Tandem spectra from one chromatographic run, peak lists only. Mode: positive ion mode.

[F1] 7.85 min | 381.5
<pre>
215.3(50)
229.3(39)
243.3(48)
245.4(40)
261.4(43)
287.4(43)
289.4(37)
303.4(100)
303.5(39)
331.4(38)
333.5(50)
347.5(71)
349.5(57)
363.5(37)
365.5(89)
381.5(60)
</pre>

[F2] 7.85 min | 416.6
<pre>
243.3(30)
247.3(31)
261.4(44)
275.4(30)
289.4(66)
303.4(37)
307.4(53)
321.5(76)
335.4(44)
335.5(28)
339.5(61)
349.5(79)
353.5(41)
367.5(100)
381.5(97)
399.6(62)
416.7(15)
416.7(63)
</pre>

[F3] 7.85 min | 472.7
<pre>
347.5(61)
361.5(48)
365.5(49)
379.5(73)
379.6(44)
389.5(44)
393.5(44)
393.5(50)
397.5(53)
407.5(90)
407.6(83)
421.6(55)
425.6(100)
425.6(43)
439.6(79)
439.6(77)
457.7(24)
</pre>

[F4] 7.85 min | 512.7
<pre>
385.5(26)
399.5(25)
403.5(26)
403.6(23)
417.6(42)
435.6(24)
445.6(44)
445.6(29)
449.6(23)
459.7(30)
463.6(53)
477.6(50)
477.7(40)
478.7(25)
480.7(100)
481.7(31)
495.7(46)
495.7(28)
</pre>

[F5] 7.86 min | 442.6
<pre>
287.4(32)
315.4(36)
329.5(34)
333.5(32)
347.5(56)
361.5(28)
365.5(34)
375.5(67)
379.6(28)
389.5(33)
393.5(46)
393.5(68)
407.6(100)
425.6(30)
425.6(71)
442.6(28)
442.7(12)
</pre>

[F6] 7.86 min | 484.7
<pre>
357.5(47)
371.5(43)
375.5(37)
389.5(32)
389.5(62)
399.5(32)
407.6(34)
417.6(80)
421.6(34)
431.6(32)
435.6(49)
435.6(80)
449.6(37)
449.6(100)
449.7(38)
450.6(33)
467.6(31)
467.7(75)
</pre>

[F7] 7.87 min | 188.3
<pre>
128.2(10)
146.2(100)
174.2(22)
188.3(25)
</pre>

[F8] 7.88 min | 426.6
<pre>
289.4(12)
317.4(12)
331.4(15)
331.5(17)
349.5(18)
359.5(15)
363.5(12)
377.5(22)
377.5(16)
391.5(17)
391.6(29)
394.5(12)
395.5(12)
409.6(26)
409.6(23)
426.6(19)
426.7(6)
426.7(100)
</pre>

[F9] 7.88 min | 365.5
<pre>
227.3(36)
231.3(34)
245.4(29)
259.4(27)
273.4(33)
274.4(28)
287.4(42)
294.3(16)
305.4(39)
306.4(29)
315.4(29)
331.5(26)
333.5(27)
334.5(52)
349.5(39)
365.5(65)
365.6(100)
</pre>

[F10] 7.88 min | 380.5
<pre>
215.3(48)
243.3(77)
257.4(47)
271.4(62)
275.4(60)
285.4(52)
289.4(62)
303.4(100)
303.5(46)
331.4(69)
345.5(81)
348.5(65)
349.5(85)
363.5(95)
363.5(79)
380.5(70)
380.7(41)
</pre>

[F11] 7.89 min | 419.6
<pre>
173.5(36)
233.3(19)
265.4(18)
293.4(19)
311.4(27)
313.5(22)
325.5(27)
341.5(26)
353.5(30)
371.5(27)
387.5(63)
387.5(22)
401.6(19)
419.6(41)
419.6(100)
419.6(25)
419.7(33)
419.7(19)
</pre>

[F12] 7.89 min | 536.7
<pre>
173.5(27)
441.6(22)
459.6(26)
473.7(24)
487.6(39)
487.7(28)
501.7(26)
501.7(32)
501.7(22)
505.7(38)
518.9(26)
519.7(38)
519.7(39)
536.7(29)
536.7(29)
536.8(28)
536.9(41)
536.9(100)
</pre>

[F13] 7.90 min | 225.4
<pre>
85.0(38)
95.2(33)
99.1(66)
105.2(34)
107.2(38)
118.1(34)
119.2(47)
123.2(45)
137.2(40)
147.2(32)
149.2(60)
151.2(31)
151.3(36)
165.3(100)
179.3(31)
184.3(33)
193.3(45)
225.4(49)
</pre>

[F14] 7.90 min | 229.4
<pre>
83.2(53)
85.1(16)
93.2(48)
97.2(31)
109.2(24)
111.2(100)
113.2(26)
119.2(48)
133.2(47)
137.2(44)
139.2(51)
147.3(25)
155.3(61)
161.3(63)
171.3(76)
179.3(38)
193.3(27)
</pre>

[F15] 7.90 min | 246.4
<pre>
93.2(22)
111.2(50)
119.2(23)
123.2(9)
133.2(31)
139.2(29)
155.3(51)
161.3(32)
171.3(100)
173.5(28)
177.2(8)
179.3(34)
187.3(22)
229.4(25)
246.4(22)
246.4(19)
246.4(48)
246.5(16)
</pre>

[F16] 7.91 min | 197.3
<pre>
67.1(7)
81.2(4)
91.1(4)
93.2(5)
95.2(8)
105.2(6)
109.2(4)
109.2(7)
119.2(14)
123.2(100)
137.2(70)
147.2(7)
165.3(61)
179.3(4)
197.3(22)
</pre>

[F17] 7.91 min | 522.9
<pre>
110.2(21)
173.5(6)
416.7(5)
427.6(5)
434.8(15)
435.8(5)
455.6(4)
473.7(4)
487.7(9)
487.7(4)
504.8(15)
505.7(5)
505.7(8)
505.8(6)
506.7(4)
522.7(5)
522.8(7)
522.9(100)
</pre>

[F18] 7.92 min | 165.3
<pre>
55.1(4)
67.1(20)
81.2(8)
91.1(5)
93.2(5)
95.2(8)
109.2(5)
109.2(14)
119.2(8)
137.2(100)
165.3(28)
</pre>

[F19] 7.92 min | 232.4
<pre>
95.2(9)
109.2(15)
119.2(11)
123.2(17)
129.2(4)
137.2(58)
147.2(5)
155.3(7)
165.3(100)
169.3(23)
183.3(13)
197.3(52)
201.3(9)
215.3(17)
232.4(12)
</pre>

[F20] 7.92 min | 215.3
<pre>
67.1(10)
81.2(5)
91.1(5)
93.2(8)
95.2(23)
105.2(5)
109.2(33)
119.2(20)
123.2(32)
137.2(100)
147.2(8)
155.3(14)
165.3(85)
169.3(16)
183.3(11)
197.3(24)
</pre>

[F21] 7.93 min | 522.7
<pre>
110.2(17)
416.7(4)
427.6(5)
434.8(13)
445.6(4)
473.7(5)
487.6(4)
487.7(6)
487.7(4)
491.7(4)
504.8(15)
505.7(5)
505.7(6)
506.7(4)
522.7(4)
522.7(7)
522.8(4)
522.9(100)
</pre>

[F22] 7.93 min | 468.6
<pre>
221.2(17)
315.4(46)
329.5(38)
343.5(44)
357.5(36)
361.5(38)
375.5(68)
389.5(39)
393.5(49)
403.5(71)
403.6(55)
407.6(38)
421.6(92)
421.6(40)
435.6(100)
435.6(65)
453.6(84)
453.7(36)
</pre>

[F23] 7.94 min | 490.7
<pre>
110.2(37)
289.4(3)
363.5(4)
363.5(3)
395.5(5)
395.6(3)
416.7(7)
423.5(4)
423.6(5)
441.6(3)
455.6(3)
455.6(4)
459.6(4)
472.8(24)
473.8(5)
490.7(3)
490.8(4)
490.8(100)
</pre>

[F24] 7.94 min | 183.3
<pre>
55.1(13)
55.1(10)
67.1(22)
81.2(10)
93.2(10)
95.1(15)
95.2(34)
109.2(13)
109.2(22)
114.1(14)
119.2(13)
123.2(36)
137.2(47)
151.2(10)
155.3(100)
165.3(16)
173.5(15)
183.3(26)
</pre>

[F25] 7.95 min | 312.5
<pre>
69.1(14)
107.2(25)
173.5(50)
175.2(37)
175.3(23)
189.2(13)
193.3(50)
203.3(27)
221.3(57)
235.3(48)
253.4(26)
263.4(29)
263.4(33)
281.4(27)
295.4(37)
312.5(33)
312.5(100)
312.6(51)
</pre>

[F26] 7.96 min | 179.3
<pre>
79.1(12)
81.1(11)
81.2(9)
91.1(25)
93.2(23)
95.1(100)
105.2(20)
107.2(8)
109.2(9)
115.1(5)
119.2(21)
121.2(8)
133.2(29)
135.2(13)
137.2(44)
151.3(16)
161.3(12)
179.3(72)
</pre>

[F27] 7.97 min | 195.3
<pre>
55.1(17)
69.1(35)
79.1(28)
81.2(21)
89.1(25)
91.1(21)
93.2(40)
107.2(42)
119.2(26)
135.2(52)
135.3(53)
149.2(22)
153.2(100)
163.2(31)
177.3(32)
195.3(43)
195.3(42)
195.4(26)
</pre>

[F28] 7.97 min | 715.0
<pre>
109.2(6)
146.9(6)
146.9(4)
151.2(4)
173.5(7)
553.9(100)
601.8(4)
633.9(4)
679.9(6)
680.9(5)
715.0(5)
715.0(4)
</pre>

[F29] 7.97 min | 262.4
<pre>
93.2(8)
109.2(21)
111.2(11)
127.2(11)
135.2(6)
153.2(11)
155.2(100)
163.2(13)
167.3(9)
171.3(9)
195.3(11)
213.3(44)
</pre>

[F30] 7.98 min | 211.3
<pre>
71.1(11)
79.1(11)
81.1(4)
83.1(12)
91.1(15)
93.2(14)
95.1(100)
95.2(12)
97.2(13)
105.2(12)
119.2(20)
133.2(20)
135.2(10)
137.2(45)
151.3(30)
161.3(10)
179.3(50)
</pre>

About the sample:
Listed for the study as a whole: Synechococcus, environmental samples
Instrument: Orbitrap ID-X
Sample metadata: extract: PPL solid-phase extraction; method: Orbitrap ID-X, positive mode, MS2
Dataset: DOM Interlab-LCMS 2021 - lab13
MassIVE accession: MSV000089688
